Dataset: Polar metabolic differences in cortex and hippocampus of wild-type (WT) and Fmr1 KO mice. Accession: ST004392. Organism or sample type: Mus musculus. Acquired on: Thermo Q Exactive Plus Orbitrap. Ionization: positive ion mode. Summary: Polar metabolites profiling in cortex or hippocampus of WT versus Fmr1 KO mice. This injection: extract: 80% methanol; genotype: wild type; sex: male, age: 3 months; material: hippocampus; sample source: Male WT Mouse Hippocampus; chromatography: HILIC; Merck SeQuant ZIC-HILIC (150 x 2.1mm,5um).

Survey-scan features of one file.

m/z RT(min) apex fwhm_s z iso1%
85.029 7.26 2.3e5 26 - -
199.092 7.26 2.1e5 10 - -
200.201 7.26 1.8e5 35 - -
947.804 7.26 1.7e5 6 - -
233.063 7.26 1.7e5 17 - -
116.107 7.26 1.6e5 33 - -
86.097 7.28 6.5e5 6 - -
104.107 7.28 5.8e5 17 - -
146.112 7.28 5.2e5 9 - -
244.129 7.28 4.1e5 22 - -
147.115 7.28 3.9e5 19 - -
639.972 7.28 3.4e5 30 - -
274.187 7.28 1.9e5 26 - -
597.079 7.28 1.7e5 17 - -
248.124 7.28 1.4e5 26 - -
144.102 7.31 4.5e5 23 - -
203.139 7.31 4.1e5 30 - -
778.219 7.31 4.0e5 6 - -
957.573 7.31 1.9e5 11 - -
618.058 7.31 1.5e5 26 - -
168.049 7.31 1.4e5 14 - -
190.035 7.31 1.3e5 22 - -
128.954 7.31 1.0e5 19 - -
80.050 7.31 1.0e5 32 - -
224.113 7.31 9.8e4 9 - -
640.116 7.33 3.2e5 7 - -
243.108 7.33 2.2e5 23 - -
129.066 7.33 1.7e5 17 - -
97.992 7.33 1.0e5 25 - -
74.024 7.33 1.0e5 10 - -
213.094 7.33 9.6e4 22 - -
117.102 7.33 8.7e4 12 - -
746.217 7.35 3.8e5 7 - -
307.096 7.35 2.9e5 14 - -
829.900 7.35 1.8e5 10 - -
171.138 7.35 1.2e5 23 - -
131.118 7.35 1.0e5 30 - -
112.076 7.38 5.1e5 16 - -
149.027 7.38 4.2e5 14 - -
142.159 7.38 1.5e5 38 - -
947.584 7.38 1.3e5 16 3 262
111.056 7.38 1.3e5 32 - -
150.027 7.38 1.1e5 29 - -
596.076 7.40 7.1e5 27 - -
279.118 7.40 2.7e5 17 - -
84.081 7.40 1.8e5 17 - -
357.213 7.40 1.5e5 27 - -
222.097 7.40 1.5e5 38 - -
225.072 7.40 6.6e4 15 - -
344.091 7.43 5.3e5 14 - -
247.129 7.43 1.9e5 22 - -
239.248 7.43 1.7e5 45 - -
652.071 7.43 1.6e5 7 - -
732.500 7.43 1.5e5 10 - -
428.036 7.43 1.4e5 19 - -
766.662 7.43 1.4e5 9 - -
214.099 7.43 1.2e5 27 - -
334.139 7.43 1.1e5 15 - -
155.010 7.45 9.9e4 13 - -
203.053 7.48 2.5e5 20 - -
384.150 7.48 2.2e5 20 - -
298.097 7.48 1.1e5 22 - -
330.129 7.48 1.0e5 16 - -
204.098 7.48 7.8e4 12 - -
657.234 7.48 7.6e4 20 - -
291.021 7.48 7.6e4 10 - -
118.082 7.48 6.4e4 13 - -
269.039 7.50 7.8e5 15 - -
203.103 7.50 4.2e5 22 - -
429.208 7.50 2.5e5 20 - -
162.076 7.50 2.5e5 25 - -
285.013 7.50 1.9e5 14 - -
292.115 7.50 1.5e5 12 - -
366.140 7.50 1.0e5 15 - -
279.101 7.50 1.0e5 45 - -
242.126 7.50 6.4e4 7 - -
262.128 7.52 6.2e5 16 - -
322.106 7.52 5.2e5 20 1 15
180.087 7.52 3.9e5 13 - -
176.092 7.52 3.5e5 29 - -
173.021 7.52 2.9e5 15 - -
441.155 7.52 1.8e5 20 - -
270.119 7.52 1.8e5 22 - -
332.075 7.52 1.6e5 19 - -
95.061 7.52 1.4e5 27 - -
360.140 7.52 1.0e5 20 - -
212.084 7.52 9.8e4 19 - -
738.815 7.52 7.5e4 9 - -
284.961 7.52 7.2e4 9 - -
812.295 7.52 6.7e4 12 - -
83.086 7.52 6.0e4 12 - -
168.077 7.55 6.2e5 15 - -
406.132 7.55 4.8e5 19 1 18
163.133 7.55 1.9e5 39 - -
127.050 7.55 1.7e5 13 - -
222.998 7.55 1.4e5 16 - -
172.116 7.55 1.3e5 26 - -
738.589 7.55 1.3e5 12 - -
284.134 7.55 8.1e4 16 - -
114.128 7.55 5.6e4 12 - -
